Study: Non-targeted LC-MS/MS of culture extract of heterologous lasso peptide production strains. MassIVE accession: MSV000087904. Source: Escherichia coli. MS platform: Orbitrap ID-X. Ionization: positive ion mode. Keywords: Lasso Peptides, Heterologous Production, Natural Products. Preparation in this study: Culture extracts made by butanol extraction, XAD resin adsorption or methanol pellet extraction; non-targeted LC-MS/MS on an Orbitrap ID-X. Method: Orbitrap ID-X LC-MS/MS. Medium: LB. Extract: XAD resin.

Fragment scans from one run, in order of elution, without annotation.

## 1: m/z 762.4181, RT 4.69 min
mass=592.3150;height=46
mass=591.3124;height=34
mass=347.1905;height=69
mass=346.1880;height=100
mass=345.1860;height=75
mass=344.1830;height=40
mass=229.1100;height=29
mass=228.1067;height=38
mass=227.1034;height=37
mass=218.1374;height=30

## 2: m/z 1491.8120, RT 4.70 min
mass=759.4108;height=36
mass=758.4082;height=34
mass=589.3073;height=32
mass=588.3037;height=48
mass=345.1859;height=25
mass=344.1827;height=100
mass=229.1192;height=11
mass=227.1035;height=35
mass=217.1344;height=21
mass=199.1083;height=17

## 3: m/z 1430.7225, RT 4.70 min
mass=758.4084;height=49
mass=588.3036;height=63
mass=491.2507;height=7
mass=415.2359;height=6
mass=344.1827;height=100
mass=245.1293;height=10
mass=229.1191;height=10
mass=227.1034;height=33
mass=217.1343;height=21
mass=199.1083;height=16

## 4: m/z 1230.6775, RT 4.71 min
mass=758.4065;height=45
mass=588.3024;height=62
mass=473.2756;height=95
mass=376.2237;height=11
mass=344.1816;height=100
mass=245.1287;height=18
mass=229.1184;height=9
mass=227.1028;height=31
mass=217.1338;height=30
mass=199.1078;height=15

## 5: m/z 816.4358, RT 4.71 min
mass=497.2961;height=16
mass=452.2394;height=12
mass=398.2291;height=30
mass=356.2181;height=12
mass=321.1448;height=12
mass=311.1605;height=12
mass=285.1451;height=47
mass=257.1497;height=17
mass=243.1342;height=26
mass=230.1138;height=100

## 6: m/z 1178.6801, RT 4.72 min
mass=1178.6737;height=100
mass=964.5485;height=43
mass=951.5535;height=56
mass=852.4849;height=85
mass=638.3528;height=45
mass=620.3426;height=24
mass=537.3043;height=20
mass=409.2463;height=21
mass=308.1981;height=30
mass=229.1550;height=29

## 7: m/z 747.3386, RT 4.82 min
mass=438.2799;height=6
mass=357.1185;height=27
mass=244.1701;height=100
mass=232.0684;height=13
mass=226.1593;height=18
mass=226.1226;height=7
mass=147.1153;height=18
mass=130.0884;height=8
mass=129.1042;height=20
mass=84.0820;height=18

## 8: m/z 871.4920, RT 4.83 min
mass=871.4916;height=11
mass=627.3880;height=11
mass=560.2736;height=13
mass=489.2360;height=40
mass=383.2677;height=8
mass=312.2293;height=14
mass=245.1140;height=100
mass=217.1340;height=15
mass=213.1602;height=22
mass=185.1650;height=18

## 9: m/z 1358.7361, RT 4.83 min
mass=829.4451;height=67
mass=659.3406;height=17
mass=588.3032;height=72
mass=486.2709;height=14
mass=344.1823;height=100
mass=245.1287;height=12
mass=229.1551;height=25
mass=227.1029;height=35
mass=217.1339;height=22
mass=199.1078;height=17

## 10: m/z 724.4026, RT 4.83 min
mass=609.3535;height=18
mass=480.2917;height=96
mass=365.2259;height=95
mass=337.2304;height=100
mass=252.1394;height=21
mass=245.1334;height=15
mass=244.1341;height=24
mass=217.1378;height=21
mass=183.1527;height=60
mass=155.0843;height=39

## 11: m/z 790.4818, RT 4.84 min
mass=790.4818;height=32
mass=562.3376;height=24
mass=546.2952;height=21
mass=439.2938;height=28
mass=376.1999;height=15
mass=352.1991;height=85
mass=239.1144;height=87
mass=229.1552;height=100
mass=211.1445;height=13
mass=183.1494;height=26

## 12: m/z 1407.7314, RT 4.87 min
mass=878.4402;height=54
mass=763.3748;height=29
mass=503.2607;height=75
mass=390.1782;height=100
mass=376.1873;height=57
mass=261.1235;height=40
mass=243.1090;height=76
mass=233.1288;height=50
mass=229.1550;height=18
mass=226.0826;height=25

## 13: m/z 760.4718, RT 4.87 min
mass=760.4705;height=21
mass=532.3265;height=18
mass=439.2934;height=24
mass=376.1996;height=16
mass=360.1928;height=21
mass=322.1881;height=78
mass=229.1548;height=100
mass=209.1032;height=83
mass=192.0765;height=16
mass=183.1489;height=16

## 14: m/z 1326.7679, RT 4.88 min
mass=797.4758;height=100
mass=680.3977;height=18
mass=581.3287;height=6
mass=567.3138;height=20
mass=468.2456;height=15
mass=438.2718;height=9
mass=339.2030;height=13
mass=325.1875;height=9
mass=229.1549;height=7
mass=226.1189;height=20

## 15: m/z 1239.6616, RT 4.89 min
mass=1239.6776;height=20
mass=530.2985;height=47
mass=440.2526;height=5
mass=376.2247;height=8
mass=302.1507;height=8
mass=244.1294;height=11
mass=229.1549;height=100
mass=183.1492;height=6
mass=155.0813;height=8
mass=127.0863;height=12

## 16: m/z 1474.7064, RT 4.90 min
mass=1474.7087;height=100
mass=1355.6433;height=22
mass=934.4122;height=60
mass=916.4030;height=25
mass=541.2991;height=81
mass=534.2202;height=38
mass=330.2034;height=45
mass=212.1039;height=41
mass=211.1448;height=18
mass=183.1499;height=40

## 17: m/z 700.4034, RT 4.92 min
mass=391.2059;height=100
mass=374.1791;height=12
mass=294.1510;height=9
mass=277.1241;height=12
mass=276.1398;height=15
mass=226.1230;height=62
mass=211.1481;height=17
mass=198.1272;height=13
mass=183.1526;height=19
mass=115.0884;height=12

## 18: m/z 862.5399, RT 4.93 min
mass=862.5405;height=35
mass=619.4204;height=36
mass=520.3511;height=15
mass=440.2523;height=33
mass=423.2986;height=23
mass=407.2671;height=13
mass=310.2135;height=61
mass=244.1295;height=100
mass=211.1442;height=48
mass=183.1492;height=51

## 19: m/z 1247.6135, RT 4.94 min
mass=1247.6167;height=71
mass=1018.5040;height=29
mass=838.4440;height=33
mass=594.3239;height=100
mass=410.1753;height=25
mass=365.2179;height=51
mass=337.2231;height=62
mass=230.1135;height=31
mass=183.1488;height=35
mass=155.0811;height=20

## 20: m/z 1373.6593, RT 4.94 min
mass=1373.6649;height=87
mass=1145.5189;height=22
mass=1086.5491;height=26
mass=934.4167;height=92
mass=553.3359;height=23
mass=534.2203;height=49
mass=440.2520;height=43
mass=326.2081;height=78
mass=229.1550;height=100
mass=212.1032;height=40

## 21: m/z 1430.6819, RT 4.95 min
mass=1430.6804;height=92
mass=1355.6482;height=23
mass=1145.5082;height=21
mass=934.4141;height=86
mass=916.4020;height=29
mass=534.2199;height=49
mass=497.2722;height=100
mass=286.1768;height=73
mass=212.1029;height=42
mass=183.1490;height=36

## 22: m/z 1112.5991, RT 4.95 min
mass=1112.5977;height=23
mass=914.4619;height=100
mass=781.4608;height=36
mass=583.3250;height=41
mass=455.2663;height=21
mass=427.2714;height=13
mass=342.1815;height=22
mass=245.1287;height=15
mass=217.1338;height=13
mass=120.0805;height=14

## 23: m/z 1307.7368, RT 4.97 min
mass=1307.7332;height=100
mass=1137.6317;height=38
mass=1064.6150;height=49
mass=868.4941;height=60
mass=698.3892;height=32
mass=585.3050;height=25
mass=438.2726;height=34
mass=325.1878;height=72
mass=244.1296;height=69
mass=226.1190;height=89

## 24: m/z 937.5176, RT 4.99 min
mass=937.5123;height=76
mass=693.3915;height=95
mass=527.2819;height=52
mass=523.3230;height=62
mass=424.2561;height=58
mass=365.2182;height=70
mass=337.2235;height=100
mass=329.1820;height=52
mass=183.1490;height=67
mass=155.0813;height=40

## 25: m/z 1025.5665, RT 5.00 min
mass=829.4444;height=100
mass=828.4412;height=43
mass=783.4745;height=36
mass=782.4719;height=19
mass=585.3366;height=26
mass=584.3341;height=31
mass=456.2740;height=15
mass=343.1883;height=17
mass=342.1852;height=16
mass=120.0817;height=16

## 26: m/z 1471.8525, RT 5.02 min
mass=1260.7385;height=100
mass=1259.7345;height=17
mass=1245.7286;height=14
mass=1161.6698;height=11
mass=1033.6117;height=28
mass=1032.6094;height=12
mass=934.5447;height=14
mass=639.3553;height=12
mass=638.3517;height=17
mass=308.1977;height=15

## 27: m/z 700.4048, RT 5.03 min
mass=535.3350;height=17
mass=422.2493;height=20
mass=376.2314;height=47
mass=325.1939;height=44
mass=308.1670;height=15
mass=212.1072;height=63
mass=211.1482;height=53
mass=183.1527;height=100
mass=87.0566;height=17
mass=86.0978;height=29

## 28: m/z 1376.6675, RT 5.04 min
mass=1376.6667;height=100
mass=937.4241;height=51
mass=936.4221;height=62
mass=935.4176;height=29
mass=534.2207;height=23
mass=441.2549;height=28
mass=440.2521;height=23
mass=230.1582;height=35
mass=229.1550;height=72
mass=212.1033;height=29

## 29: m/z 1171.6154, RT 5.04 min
mass=1171.6097;height=58
mass=942.5056;height=28
mass=838.4435;height=37
mass=594.3240;height=100
mass=365.2183;height=51
mass=337.2236;height=63
mass=230.1137;height=35
mass=217.1337;height=18
mass=183.1491;height=32
mass=155.0813;height=20

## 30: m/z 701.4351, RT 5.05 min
mass=473.2964;height=38
mass=445.3011;height=12
mass=439.3006;height=22
mass=360.2099;height=10
mass=263.1553;height=83
mass=235.1598;height=27
mass=229.1590;height=100
mass=211.1479;height=8
mass=183.1525;height=23
mass=122.0731;height=18

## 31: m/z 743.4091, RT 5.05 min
mass=725.4164;height=100
mass=707.4056;height=70
mass=685.3848;height=33
mass=594.3203;height=24
mass=229.1606;height=94
mass=196.1128;height=91
mass=190.1020;height=23
mass=176.0749;height=35
mass=150.1061;height=73
mass=148.0791;height=28

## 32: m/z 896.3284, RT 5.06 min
mass=860.3146;height=45
mass=558.1750;height=61
mass=442.1807;height=47
mass=408.1930;height=64
mass=391.1663;height=46
mass=339.1699;height=90
mass=311.1752;height=75
mass=269.0985;height=52
mass=244.1317;height=69
mass=120.0816;height=100

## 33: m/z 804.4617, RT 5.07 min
mass=804.4595;height=26
mass=689.3972;height=12
mass=479.2611;height=57
mass=471.2810;height=13
mass=366.1774;height=100
mass=348.1669;height=24
mass=251.1503;height=11
mass=211.1441;height=18
mass=183.1491;height=32
mass=110.0710;height=42

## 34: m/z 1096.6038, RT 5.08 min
mass=1096.6001;height=26
mass=898.4675;height=100
mass=781.4611;height=40
mass=583.3249;height=42
mass=455.2664;height=24
mass=427.2712;height=13
mass=342.1816;height=22
mass=245.1288;height=15
mass=217.1337;height=14
mass=120.0805;height=14

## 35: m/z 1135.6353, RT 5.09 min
mass=888.5192;height=64
mass=789.4508;height=89
mass=680.3990;height=35
mass=676.3673;height=70
mass=581.3307;height=42
mass=547.3254;height=23
mass=468.2461;height=100
mass=339.2035;height=54
mass=226.1191;height=96
mass=181.1337;height=31

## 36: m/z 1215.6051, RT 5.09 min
mass=1215.6140;height=52
mass=986.4968;height=25
mass=838.4456;height=36
mass=594.3247;height=100
mass=365.2189;height=52
mass=337.2239;height=70
mass=230.1139;height=34
mass=217.1337;height=20
mass=183.1493;height=36
mass=155.0814;height=21

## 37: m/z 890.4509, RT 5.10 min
mass=588.3018;height=43
mass=344.1813;height=100
mass=249.1235;height=9
mass=245.1285;height=9
mass=239.1392;height=8
mass=229.1184;height=10
mass=227.1026;height=37
mass=217.1336;height=18
mass=213.1234;height=9
mass=199.1077;height=18

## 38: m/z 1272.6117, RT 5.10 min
mass=834.3691;height=57
mass=833.3660;height=31
mass=535.2225;height=19
mass=534.2195;height=25
mass=441.2537;height=37
mass=440.2510;height=66
mass=230.1580;height=23
mass=229.1549;height=100
mass=212.1030;height=38
mass=167.0814;height=20

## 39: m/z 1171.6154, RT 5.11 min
mass=1171.6115;height=73
mass=909.4819;height=43
mass=871.4702;height=25
mass=665.3617;height=100
mass=365.2188;height=47
mass=337.2239;height=63
mass=301.1514;height=39
mass=217.1339;height=19
mass=183.1493;height=32
mass=155.0815;height=21

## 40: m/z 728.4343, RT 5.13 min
mass=530.3073;height=100
mass=455.2743;height=7
mass=433.2537;height=11
mass=427.2793;height=6
mass=342.1877;height=12
mass=245.1331;height=19
mass=233.1692;height=6
mass=217.1375;height=19
mass=120.0826;height=12
mass=98.0614;height=6

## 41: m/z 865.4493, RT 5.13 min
mass=699.3890;height=56
mass=600.3215;height=72
mass=599.3184;height=27
mass=545.2832;height=85
mass=544.2792;height=51
mass=391.2348;height=27
mass=301.1512;height=27
mass=296.1609;height=35
mass=279.1531;height=48
mass=278.1501;height=100

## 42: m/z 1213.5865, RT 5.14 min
mass=997.4984;height=21
mass=967.4862;height=19
mass=627.3487;height=51
mass=383.2292;height=100
mass=371.1605;height=26
mass=343.1650;height=29
mass=341.1494;height=24
mass=313.1547;height=22
mass=286.1765;height=20
mass=229.1546;height=56

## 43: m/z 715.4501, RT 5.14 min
mass=487.3119;height=28
mass=439.3004;height=22
mass=277.1714;height=58
mass=249.1759;height=32
mass=244.1338;height=15
mass=229.1590;height=100
mass=211.1479;height=8
mass=183.1524;height=15
mass=136.0892;height=34
mass=109.0777;height=8

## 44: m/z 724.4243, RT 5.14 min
mass=495.3273;height=86
mass=467.3318;height=6
mass=396.2578;height=87
mass=329.1886;height=4
mass=283.1710;height=100
mass=283.1323;height=4
mass=255.1751;height=67
mass=230.1179;height=22
mass=142.0886;height=7
mass=126.1297;height=12

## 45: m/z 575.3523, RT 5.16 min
mass=476.2838;height=100
mass=475.2812;height=39
mass=379.2313;height=33
mass=378.2290;height=29
mass=218.1368;height=38
mass=217.1336;height=31
mass=198.1315;height=34
mass=197.1280;height=39
mass=170.1366;height=57
mass=169.1333;height=68

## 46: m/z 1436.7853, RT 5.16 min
mass=698.3864;height=20
mass=599.3183;height=12
mass=572.3444;height=100
mass=544.2797;height=15
mass=473.2757;height=82
mass=376.2242;height=26
mass=278.1506;height=13
mass=217.1339;height=14
mass=197.1286;height=17
mass=169.1337;height=21

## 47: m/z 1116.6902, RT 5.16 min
mass=572.3432;height=100
mass=473.2749;height=79
mass=376.2233;height=26
mass=360.1915;height=5
mass=279.1707;height=7
mass=245.1287;height=11
mass=217.1337;height=12
mass=197.1285;height=20
mass=169.1335;height=24
mass=120.0807;height=5

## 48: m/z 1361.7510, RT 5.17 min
mass=790.4113;height=100
mass=530.2969;height=7
mass=383.2299;height=33
mass=286.1768;height=11
mass=261.1236;height=5
mass=233.1289;height=7
mass=229.1550;height=29
mass=155.0815;height=5
mass=136.0757;height=4
mass=120.0807;height=5

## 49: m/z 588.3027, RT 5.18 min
mass=457.2072;height=2
mass=376.2234;height=3
mass=360.1553;height=8
mass=332.1603;height=2
mass=229.1549;height=100
mass=217.1337;height=2
mass=213.0872;height=10
mass=185.0921;height=36
mass=183.1494;height=4
mass=120.0807;height=27

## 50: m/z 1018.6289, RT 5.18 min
mass=1018.6248;height=49
mass=775.5089;height=43
mass=579.3882;height=33
mass=466.3036;height=30
mass=440.2520;height=40
mass=438.3092;height=14
mass=367.2350;height=16
mass=244.1296;height=100
mass=197.1286;height=17
mass=169.1335;height=35

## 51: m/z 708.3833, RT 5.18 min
mass=595.3112;height=45
mass=435.2226;height=40
mass=316.1466;height=22
mass=229.1590;height=89
mass=219.0917;height=100
mass=217.1376;height=60
mass=186.1270;height=25
mass=183.1525;height=26
mass=177.0690;height=33
mass=116.0724;height=23

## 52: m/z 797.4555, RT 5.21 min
mass=455.2870;height=9
mass=356.2186;height=25
mass=343.1984;height=100
mass=326.1718;height=10
mass=246.1453;height=12
mass=243.1344;height=56
mass=215.1393;height=19
mass=212.1031;height=23
mass=183.1494;height=10
mass=86.0962;height=12

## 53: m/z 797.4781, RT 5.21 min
mass=455.2883;height=9
mass=356.2194;height=27
mass=343.1991;height=100
mass=326.1725;height=10
mass=246.1457;height=11
mass=243.1349;height=61
mass=215.1397;height=20
mass=212.1035;height=25
mass=183.1496;height=8
mass=86.0963;height=13

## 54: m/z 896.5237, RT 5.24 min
mass=896.5241;height=11
mass=781.4609;height=23
mass=698.3878;height=100
mass=583.3250;height=33
mass=455.2662;height=26
mass=427.2715;height=13
mass=342.1816;height=23
mass=245.1288;height=15
mass=217.1338;height=12
mass=120.0806;height=13

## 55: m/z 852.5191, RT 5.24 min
mass=638.3856;height=38
mass=620.3750;height=27
mass=525.3026;height=30
mass=507.2922;height=22
mass=438.2716;height=37
mass=326.2077;height=65
mass=325.1873;height=75
mass=229.1548;height=33
mass=226.1187;height=100
mass=215.1390;height=17

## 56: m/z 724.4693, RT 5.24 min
mass=326.2138;height=4
mass=229.1588;height=4
mass=183.1524;height=5
mass=177.1153;height=13
mass=175.0996;height=4
mass=133.0881;height=62
mass=131.0724;height=6
mass=89.0610;height=100
mass=87.0453;height=26
mass=86.0977;height=4

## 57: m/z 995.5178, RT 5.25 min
mass=779.4303;height=8
mass=473.2753;height=100
mass=376.2236;height=11
mass=360.1917;height=5
mass=307.1657;height=5
mass=279.1707;height=13
mass=249.1598;height=5
mass=245.1287;height=7
mass=217.1337;height=8
mass=120.0806;height=5

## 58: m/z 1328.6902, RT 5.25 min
mass=1328.6897;height=77
mass=1099.5837;height=21
mass=838.4460;height=38
mass=594.3254;height=100
mass=365.2185;height=48
mass=337.2237;height=60
mass=230.1137;height=33
mass=217.1336;height=16
mass=183.1491;height=34
mass=155.0812;height=21

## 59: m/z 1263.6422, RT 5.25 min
mass=1263.6411;height=75
mass=1034.5339;height=30
mass=838.4449;height=41
mass=594.3250;height=100
mass=365.2188;height=50
mass=337.2239;height=71
mass=230.1138;height=35
mass=183.1492;height=39
mass=155.0813;height=23
mass=136.0756;height=17

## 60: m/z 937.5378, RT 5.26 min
mass=763.4333;height=25
mass=709.4234;height=55
mass=535.3236;height=23
mass=527.2820;height=86
mass=498.3282;height=40
mass=422.2408;height=51
mass=309.1562;height=23
mass=212.1033;height=100
mass=211.1443;height=30
mass=183.1493;height=54

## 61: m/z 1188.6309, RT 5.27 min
mass=1188.6366;height=56
mass=976.4747;height=36
mass=944.5211;height=50
mass=780.3547;height=76
mass=536.2496;height=51
mass=508.2547;height=26
mass=373.1874;height=71
mass=245.1130;height=28
mass=226.1184;height=100
mass=169.1332;height=25

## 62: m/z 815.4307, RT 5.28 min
mass=587.3192;height=100
mass=422.2411;height=35
mass=394.2463;height=15
mass=376.2242;height=80
mass=309.1565;height=20
mass=212.1034;height=98
mass=211.1445;height=42
mass=195.0768;height=13
mass=184.1084;height=12
mass=183.1495;height=86

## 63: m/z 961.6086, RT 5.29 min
mass=961.6036;height=58
mass=718.4902;height=40
mass=522.3669;height=35
mass=455.2707;height=41
mass=454.2683;height=51
mass=409.2830;height=34
mass=310.2134;height=71
mass=244.1294;height=100
mass=211.1441;height=40
mass=183.1490;height=37

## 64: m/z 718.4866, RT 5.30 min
mass=522.3755;height=30
mass=423.3057;height=39
mass=409.2899;height=41
mass=381.2943;height=25
mass=310.2188;height=100
mass=211.1480;height=56
mass=197.1320;height=32
mass=183.1525;height=36
mass=169.1365;height=33
mass=86.0977;height=18

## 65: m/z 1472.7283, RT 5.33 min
mass=1472.7445;height=100
mass=1260.7190;height=90
mass=934.4114;height=53
mass=916.4001;height=20
mass=539.3184;height=80
mass=534.2188;height=35
mass=328.2230;height=43
mass=212.1028;height=34
mass=211.1440;height=21
mass=183.1489;height=36

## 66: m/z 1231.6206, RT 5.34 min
mass=1231.6326;height=88
mass=1002.5104;height=28
mass=838.4453;height=38
mass=594.3248;height=100
mass=365.2184;height=54
mass=337.2238;height=75
mass=252.1346;height=20
mass=230.1138;height=34
mass=183.1491;height=39
mass=155.0813;height=24

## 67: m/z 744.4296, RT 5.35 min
mass=744.4391;height=27
mass=625.3833;height=30
mass=443.2958;height=69
mass=324.2344;height=29
mass=284.1453;height=20
mass=217.1376;height=18
mass=211.1479;height=60
mass=183.1525;height=100
mass=155.0841;height=23
mass=127.0886;height=35

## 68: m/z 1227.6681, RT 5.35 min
mass=1227.6707;height=78
mass=1000.5543;height=56
mass=983.5552;height=40
mass=866.4790;height=13
mass=855.4964;height=15
mass=827.4301;height=100
mass=583.3242;height=42
mass=455.2650;height=21
mass=427.2703;height=13
mass=342.1809;height=20

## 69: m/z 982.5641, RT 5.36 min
mass=982.5562;height=64
mass=494.3339;height=32
mass=489.2340;height=31
mass=423.2974;height=15
mass=381.2506;height=31
mass=324.2283;height=15
mass=310.2130;height=28
mass=245.1133;height=100
mass=211.1439;height=42
mass=183.1489;height=45

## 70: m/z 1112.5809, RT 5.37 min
mass=1112.5813;height=23
mass=883.4691;height=24
mass=594.3247;height=100
mass=365.2187;height=53
mass=337.2239;height=64
mass=275.1397;height=17
mass=247.1444;height=29
mass=230.1139;height=34
mass=183.1493;height=35
mass=155.0814;height=19

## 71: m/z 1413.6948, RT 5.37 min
mass=1413.6968;height=26
mass=1185.5380;height=11
mass=974.4435;height=100
mass=861.3599;height=57
mass=534.2190;height=31
mass=440.2506;height=18
mass=328.1501;height=25
mass=257.1129;height=20
mass=229.1543;height=32
mass=212.1024;height=11

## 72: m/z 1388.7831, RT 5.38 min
mass=1388.7728;height=85
mass=1145.6567;height=65
mass=949.5364;height=100
mass=836.4517;height=51
mass=553.3354;height=38
mass=422.2412;height=36
mass=310.2132;height=37
mass=244.1293;height=100
mass=212.1030;height=87
mass=183.1491;height=42

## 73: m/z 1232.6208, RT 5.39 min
mass=596.3295;height=55
mass=595.3270;height=100
mass=594.3240;height=75
mass=366.2215;height=41
mass=365.2185;height=56
mass=338.2266;height=42
mass=337.2238;height=67
mass=230.1139;height=42
mass=183.1494;height=38
mass=155.0815;height=26

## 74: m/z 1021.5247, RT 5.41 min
mass=967.4876;height=11
mass=627.3491;height=47
mass=585.2698;height=27
mass=383.2293;height=100
mass=341.1496;height=49
mass=313.1548;height=46
mass=286.1765;height=21
mass=229.1548;height=73
mass=217.1337;height=15
mass=150.0912;height=11

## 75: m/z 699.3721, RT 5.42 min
mass=383.2371;height=100
mass=317.1559;height=10
mass=289.1606;height=20
mass=286.1820;height=22
mass=229.1590;height=69
mass=217.1377;height=10
mass=183.1525;height=16
mass=155.0841;height=15
mass=142.0886;height=86
mass=127.0886;height=10

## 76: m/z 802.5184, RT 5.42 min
mass=802.5258;height=60
mass=552.3821;height=41
mass=364.2381;height=51
mass=342.2423;height=69
mass=251.1527;height=100
mass=229.1571;height=74
mass=223.1575;height=44
mass=211.1461;height=50
mass=183.1508;height=62
mass=110.0720;height=37

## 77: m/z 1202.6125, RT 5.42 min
mass=696.3712;height=26
mass=594.3240;height=33
mass=560.2692;height=33
mass=489.2338;height=39
mass=337.2231;height=25
mass=310.2127;height=27
mass=245.1130;height=100
mass=229.1543;height=40
mass=211.1438;height=41
mass=183.1488;height=57

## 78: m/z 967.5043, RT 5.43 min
mass=838.4447;height=100
mass=609.3403;height=11
mass=594.3248;height=45
mass=365.2189;height=32
mass=337.2240;height=44
mass=252.1348;height=10
mass=230.1139;height=24
mass=217.1339;height=8
mass=183.1494;height=21
mass=155.0815;height=13

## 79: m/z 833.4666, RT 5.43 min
mass=473.2762;height=100
mass=376.2245;height=12
mass=360.1928;height=6
mass=307.1663;height=4
mass=279.1714;height=14
mass=245.1293;height=9
mass=217.1343;height=11
mass=216.1240;height=6
mass=183.1499;height=4
mass=120.0811;height=6

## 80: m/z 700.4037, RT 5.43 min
mass=625.3834;height=20
mass=399.2688;height=73
mass=326.2141;height=25
mass=324.2346;height=16
mass=284.1453;height=16
mass=217.1377;height=16
mass=211.1480;height=54
mass=183.1525;height=100
mass=155.0842;height=20
mass=127.0886;height=36

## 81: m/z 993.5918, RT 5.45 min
mass=993.5812;height=61
mass=779.4660;height=28
mass=750.4564;height=38
mass=554.3378;height=33
mass=441.2538;height=29
mass=440.2505;height=37
mass=342.1847;height=49
mass=310.2124;height=43
mass=244.1288;height=100
mass=211.1436;height=30

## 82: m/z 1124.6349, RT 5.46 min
mass=1124.6317;height=20
mass=926.4970;height=100
mass=781.4600;height=44
mass=583.3245;height=47
mass=455.2661;height=24
mass=427.2715;height=13
mass=342.1815;height=23
mass=245.1288;height=14
mass=217.1338;height=14
mass=120.0806;height=13

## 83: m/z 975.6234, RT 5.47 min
mass=975.6218;height=60
mass=732.5018;height=42
mass=536.3810;height=32
mass=440.2516;height=34
mass=423.2979;height=63
mass=324.2289;height=23
mass=310.2133;height=63
mass=244.1296;height=100
mass=211.1444;height=52
mass=183.1494;height=40

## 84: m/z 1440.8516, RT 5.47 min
mass=889.4793;height=83
mass=627.3501;height=47
mass=552.3760;height=8
mass=383.2301;height=100
mass=286.1770;height=18
mass=245.1289;height=10
mass=235.1446;height=8
mass=229.1551;height=63
mass=217.1339;height=16
mass=155.0816;height=8

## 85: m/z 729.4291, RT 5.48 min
mass=711.4333;height=11
mass=483.2813;height=5
mass=439.3016;height=4
mass=273.1402;height=100
mass=273.1043;height=5
mass=273.0885;height=3
mass=245.1445;height=58
mass=245.1138;height=3
mass=229.1591;height=17
mass=217.1487;height=4

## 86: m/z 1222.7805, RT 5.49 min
mass=671.4108;height=2
mass=552.3749;height=100
mass=473.2752;height=28
mass=439.2918;height=4
mass=376.2234;height=3
mass=342.2390;height=9
mass=324.2284;height=15
mass=229.1549;height=82
mass=211.1443;height=23
mass=183.1494;height=21

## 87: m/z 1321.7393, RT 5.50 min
mass=671.4111;height=10
mass=474.2784;height=2
mass=473.2752;height=100
mass=376.2238;height=11
mass=360.1915;height=5
mass=342.1812;height=3
mass=279.1709;height=5
mass=245.1287;height=6
mass=217.1337;height=7
mass=120.0807;height=4

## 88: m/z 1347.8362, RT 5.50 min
mass=671.4113;height=11
mass=474.2789;height=3
mass=473.2756;height=100
mass=376.2238;height=11
mass=360.1920;height=4
mass=342.1815;height=3
mass=279.1710;height=5
mass=245.1289;height=6
mass=217.1338;height=7
mass=120.0808;height=4

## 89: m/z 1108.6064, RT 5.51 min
mass=865.4832;height=24
mass=669.3633;height=28
mass=556.2802;height=27
mass=457.2119;height=19
mass=440.2513;height=41
mass=344.1280;height=15
mass=310.2132;height=25
mass=244.1295;height=100
mass=211.1443;height=26
mass=183.1494;height=32

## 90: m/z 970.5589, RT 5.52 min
mass=970.5549;height=19
mass=659.3406;height=23
mass=627.3865;height=18
mass=588.3033;height=73
mass=344.1820;height=100
mass=227.1029;height=42
mass=217.1338;height=23
mass=213.1600;height=28
mass=199.1078;height=20
mass=185.1649;height=25

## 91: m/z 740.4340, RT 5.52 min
mass=496.3231;height=100
mass=365.2257;height=29
mass=342.2457;height=21
mass=337.2303;height=38
mass=245.1334;height=14
mass=217.1377;height=23
mass=211.1481;height=16
mass=183.1526;height=42
mass=155.0842;height=27
mass=127.0887;height=12

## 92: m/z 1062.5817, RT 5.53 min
mass=854.4877;height=100
mass=853.4854;height=36
mass=640.3560;height=48
mass=639.3544;height=52
mass=638.3521;height=26
mass=621.3428;height=21
mass=538.3057;height=25
mass=409.2466;height=21
mass=308.1977;height=23
mass=215.1391;height=27

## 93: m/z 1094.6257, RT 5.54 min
mass=1094.6244;height=20
mass=851.5070;height=28
mass=655.3864;height=21
mass=637.3754;height=14
mass=542.3026;height=14
mass=440.2522;height=40
mass=310.2135;height=35
mass=244.1297;height=100
mass=211.1443;height=38
mass=183.1494;height=29

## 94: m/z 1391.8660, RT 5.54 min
mass=671.4112;height=12
mass=474.2796;height=2
mass=473.2755;height=100
mass=376.2237;height=11
mass=360.1919;height=5
mass=342.1814;height=3
mass=279.1710;height=5
mass=245.1288;height=7
mass=217.1338;height=7
mass=126.0549;height=2

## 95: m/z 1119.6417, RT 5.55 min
mass=681.4011;height=46
mass=680.3993;height=29
mass=582.3339;height=33
mass=581.3317;height=29
mass=469.2490;height=44
mass=468.2461;height=65
mass=440.2518;height=23
mass=339.2032;height=45
mass=227.1221;height=23
mass=226.1189;height=100

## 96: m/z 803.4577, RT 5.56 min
mass=473.2781;height=100
mass=376.2250;height=12
mass=365.2392;height=7
mass=364.2360;height=7
mass=251.1512;height=13
mass=249.1606;height=8
mass=245.1293;height=8
mass=229.1554;height=12
mass=217.1342;height=10
mass=120.0808;height=6

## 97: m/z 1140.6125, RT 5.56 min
mass=1140.6104;height=42
mass=911.5020;height=27
mass=838.4459;height=34
mass=594.3252;height=100
mass=365.2187;height=40
mass=337.2237;height=56
mass=303.1707;height=48
mass=275.1758;height=75
mass=230.1137;height=27
mass=183.1490;height=29

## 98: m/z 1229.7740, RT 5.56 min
mass=671.4116;height=11
mass=473.2758;height=100
mass=376.2241;height=10
mass=360.1921;height=5
mass=342.1815;height=3
mass=279.1711;height=5
mass=245.1289;height=6
mass=217.1339;height=7
mass=126.0550;height=2
mass=120.0808;height=4

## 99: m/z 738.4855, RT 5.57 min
mass=229.1590;height=3
mass=177.1153;height=11
mass=175.0998;height=3
mass=147.1040;height=6
mass=133.0881;height=60
mass=131.0724;height=4
mass=103.0769;height=5
mass=101.0612;height=5
mass=89.0610;height=100
mass=87.0453;height=22

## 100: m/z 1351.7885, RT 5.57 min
mass=672.4157;height=9
mass=671.4125;height=8
mass=474.2796;height=59
mass=473.2766;height=100
mass=377.2277;height=6
mass=376.2245;height=12
mass=279.1713;height=6
mass=245.1290;height=9
mass=229.1552;height=7
mass=217.1340;height=9

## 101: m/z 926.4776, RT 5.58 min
mass=926.4779;height=54
mass=909.4483;height=9
mass=697.3705;height=29
mass=600.3185;height=18
mass=572.3234;height=18
mass=390.1824;height=10
mass=333.1602;height=37
mass=305.1655;height=100
mass=230.1139;height=10
mass=208.1123;height=65

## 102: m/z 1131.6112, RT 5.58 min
mass=870.4838;height=30
mass=490.2382;height=21
mass=489.2351;height=31
mass=473.2767;height=29
mass=310.2132;height=32
mass=245.1135;height=100
mass=229.1548;height=28
mass=217.1336;height=27
mass=211.1440;height=45
mass=183.1490;height=53

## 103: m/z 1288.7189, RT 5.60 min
mass=671.4116;height=11
mass=473.2760;height=100
mass=376.2245;height=11
mass=360.1923;height=5
mass=342.1816;height=3
mass=279.1714;height=5
mass=245.1291;height=7
mass=217.1341;height=7
mass=126.0552;height=1
mass=120.0809;height=5

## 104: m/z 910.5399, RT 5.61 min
mass=910.5379;height=40
mass=473.2768;height=100
mass=376.2246;height=16
mass=360.1926;height=7
mass=339.2036;height=9
mass=321.1932;height=7
mass=279.1714;height=7
mass=245.1292;height=10
mass=217.1342;height=11
mass=120.0809;height=7

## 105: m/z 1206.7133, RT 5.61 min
mass=671.4115;height=10
mass=473.2756;height=100
mass=376.2240;height=11
mass=360.1920;height=5
mass=342.1815;height=3
mass=279.1711;height=5
mass=245.1288;height=6
mass=217.1339;height=7
mass=126.0549;height=2
mass=120.0808;height=4

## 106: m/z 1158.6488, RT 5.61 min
mass=672.4144;height=4
mass=671.4114;height=8
mass=474.2789;height=30
mass=473.2756;height=100
mass=376.2238;height=11
mass=360.1920;height=5
mass=279.1710;height=5
mass=245.1288;height=7
mass=217.1338;height=8
mass=120.0807;height=5

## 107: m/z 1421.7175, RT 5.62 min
mass=847.4376;height=7
mass=698.3871;height=19
mass=599.3188;height=15
mass=575.2833;height=9
mass=473.2766;height=8
mass=428.2153;height=100
mass=391.2355;height=7
mass=331.1617;height=17
mass=278.1506;height=18
mass=226.1190;height=10

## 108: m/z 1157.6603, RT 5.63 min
mass=672.4144;height=9
mass=671.4116;height=7
mass=474.2789;height=62
mass=473.2757;height=100
mass=377.2271;height=6
mass=376.2240;height=12
mass=279.1710;height=6
mass=245.1288;height=8
mass=217.1338;height=8
mass=120.0807;height=6

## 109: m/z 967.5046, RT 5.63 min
mass=838.4445;height=100
mass=609.3401;height=22
mass=594.3250;height=82
mass=365.2191;height=48
mass=337.2241;height=62
mass=252.1348;height=12
mass=230.1141;height=31
mass=217.1340;height=10
mass=183.1495;height=27
mass=155.0816;height=17

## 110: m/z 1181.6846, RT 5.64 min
mass=671.4117;height=10
mass=473.2758;height=100
mass=376.2241;height=11
mass=360.1921;height=5
mass=342.1815;height=3
mass=279.1711;height=5
mass=245.1289;height=7
mass=217.1339;height=7
mass=126.0549;height=2
mass=120.0808;height=4

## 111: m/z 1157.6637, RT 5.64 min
mass=672.4144;height=9
mass=671.4112;height=6
mass=474.2787;height=70
mass=473.2755;height=100
mass=377.2270;height=6
mass=376.2237;height=13
mass=279.1708;height=6
mass=245.1288;height=9
mass=217.1337;height=9
mass=120.0807;height=6

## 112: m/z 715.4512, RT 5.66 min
mass=487.3116;height=26
mass=439.3007;height=22
mass=277.1714;height=100
mass=249.1757;height=34
mass=234.1281;height=8
mass=229.1590;height=95
mass=211.1479;height=10
mass=183.1524;height=15
mass=164.0847;height=60
mass=136.0891;height=71

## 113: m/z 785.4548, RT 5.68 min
mass=473.2757;height=100
mass=376.2241;height=15
mass=360.1922;height=7
mass=342.1816;height=5
mass=279.1712;height=7
mass=245.1286;height=8
mass=217.1340;height=12
mass=214.1191;height=5
mass=186.1240;height=13
mass=120.0809;height=7

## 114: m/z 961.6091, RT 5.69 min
mass=719.4877;height=33
mass=523.3672;height=52
mass=522.3645;height=41
mass=410.2847;height=56
mass=409.2819;height=73
mass=311.2161;height=36
mass=310.2130;height=77
mass=245.1324;height=27
mass=244.1294;height=100
mass=211.1442;height=44

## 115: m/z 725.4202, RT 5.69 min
mass=455.2748;height=53
mass=427.2799;height=29
mass=342.1882;height=44
mass=296.2034;height=78
mass=245.1184;height=100
mass=230.1183;height=37
mass=229.1596;height=31
mass=197.1323;height=71
mass=169.1366;height=73
mass=120.0828;height=39

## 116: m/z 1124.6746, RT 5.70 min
mass=1124.6609;height=33
mass=881.5508;height=31
mass=685.4286;height=29
mass=572.3458;height=19
mass=440.2518;height=37
mass=423.2982;height=23
mass=310.2132;height=58
mass=244.1294;height=100
mass=211.1441;height=50
mass=183.1492;height=43

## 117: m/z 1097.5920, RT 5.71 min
mass=827.4299;height=100
mass=583.3248;height=74
mass=472.2923;height=13
mass=455.2659;height=30
mass=427.2714;height=13
mass=342.1817;height=25
mass=245.1285;height=12
mass=217.1337;height=14
mass=144.1016;height=10
mass=120.0805;height=14

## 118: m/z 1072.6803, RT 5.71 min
mass=1072.6727;height=93
mass=829.5554;height=54
mass=633.4346;height=62
mass=520.3502;height=85
mass=440.2517;height=27
mass=407.2665;height=74
mass=308.1976;height=45
mass=244.1293;height=100
mass=211.1441;height=29
mass=183.1490;height=30
